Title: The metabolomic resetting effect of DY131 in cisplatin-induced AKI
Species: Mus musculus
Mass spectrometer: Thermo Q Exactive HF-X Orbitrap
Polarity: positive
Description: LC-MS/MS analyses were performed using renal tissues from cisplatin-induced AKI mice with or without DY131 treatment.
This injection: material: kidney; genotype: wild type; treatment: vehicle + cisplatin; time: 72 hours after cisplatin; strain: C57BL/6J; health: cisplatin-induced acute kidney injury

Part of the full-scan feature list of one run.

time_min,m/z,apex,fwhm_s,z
3.95,137.5,5.2e5,5,-
3.96,178.1,1.4e6,5,1
3.96,380.1,7.8e5,7,1
3.99,559.1,8.7e5,9,1
4.00,291.1,1.6e6,12,1
4.00,806.6,6.1e5,6,1
4.00,758.6,5.0e5,6,1
4.02,141.1,4.0e6,18,-
4.02,307.0,1.6e6,12,1
4.02,240.1,9.5e5,6,1
4.05,136.1,2.1e7,22,-
4.08,158.1,1.1e6,25,-
4.13,100.0,4.4e5,12,-
4.14,146.0,4.5e6,10,-
4.14,556.4,1.0e6,4,1
4.16,191.0,1.6e6,7,1
4.19,152.1,1.6e6,5,-
4.19,260.2,1.1e6,4,1
4.21,220.1,2.1e6,4,1
4.21,203.1,8.2e5,4,1
4.27,316.2,1.3e6,4,1
4.27,191.0,1.0e6,4,-
4.27,134.0,8.3e5,11,-
4.28,144.1,5.4e6,29,1
4.28,250.0,6.9e5,4,1
4.33,150.1,7.8e5,4,1
4.35,113.1,4.8e5,26,-
4.35,355.1,4.7e5,5,-
4.36,160.1,1.4e6,5,1
4.36,244.1,8.0e5,5,1
4.36,546.3,5.2e5,5,1
4.39,174.1,5.4e5,6,1
4.41,361.3,1.8e6,5,1
4.41,126.1,9.1e5,5,-
4.41,258.1,6.2e5,4,-
4.41,188.1,5.9e5,4,-
4.41,621.3,4.5e5,5,1
4.42,214.1,6.4e5,6,1
4.42,122.1,6.4e5,14,-
4.44,112.1,1.2e7,27,-
4.44,223.1,9.9e5,16,-
4.45,127.1,4.2e6,15,-
4.47,246.2,1.8e6,6,1
4.47,526.3,1.4e6,4,1
4.47,74.1,1.1e6,4,-
4.53,280.1,6.5e5,7,1
4.55,104.1,1.2e6,5,-
4.55,583.3,4.3e5,4,1
4.58,99.1,8.5e5,24,-
4.61,302.2,8.8e5,5,1
4.64,89.0,1.6e6,12,-
4.69,130.1,5.3e5,23,-
4.70,232.2,6.2e6,4,1
4.74,166.1,1.9e7,6,1
4.74,120.1,1.1e7,6,1
4.74,103.1,9.9e5,5,-
4.74,74.1,4.7e5,5,-
4.77,152.1,1.2e7,4,1
4.77,284.1,6.4e6,4,1
4.77,188.1,2.1e6,5,1
4.77,205.1,1.7e6,5,-
4.77,192.1,5.8e5,4,-
4.78,104.1,1.6e6,4,-
4.78,306.1,7.6e5,5,-
4.78,322.1,7.4e5,5,-
4.78,202.1,7.0e5,3,-
4.80,86.1,4.9e6,5,-
4.80,220.1,4.7e5,10,-
4.81,132.1,2.8e7,6,1
4.81,135.1,1.6e6,5,-
4.83,104.4,7.5e5,5,-
4.84,207.2,5.4e6,4,1
4.86,104.1,3.7e8,7,1
4.89,221.2,1.4e7,4,1
4.90,118.1,8.3e7,5,1
4.90,235.2,1.9e6,3,-
4.90,127.1,1.0e6,4,-
4.90,140.1,9.1e5,5,-
4.90,156.0,5.0e5,5,-
4.98,276.2,6.2e5,4,1
5.00,132.1,1.6e7,6,1
5.00,86.1,4.4e6,6,-
5.06,218.1,6.7e6,4,1
5.06,222.1,1.5e6,23,1
5.07,282.1,7.7e6,4,1
5.07,130.1,1.9e6,18,1
5.09,181.0,4.9e6,22,-
5.09,165.1,1.5e6,22,-
5.11,105.1,2.7e6,5,-
5.11,206.1,4.1e5,22,1
5.14,136.1,4.3e6,12,-
5.15,150.1,5.5e6,6,1
5.15,133.0,1.1e6,5,-
5.20,288.1,9.2e5,4,1
5.23,104.1,3.9e7,4,1
5.23,162.1,1.2e7,6,1
5.23,116.1,7.6e5,6,-
5.25,102.1,2.3e6,5,-
5.25,84.0,7.6e5,6,-
5.26,120.1,1.7e7,20,1
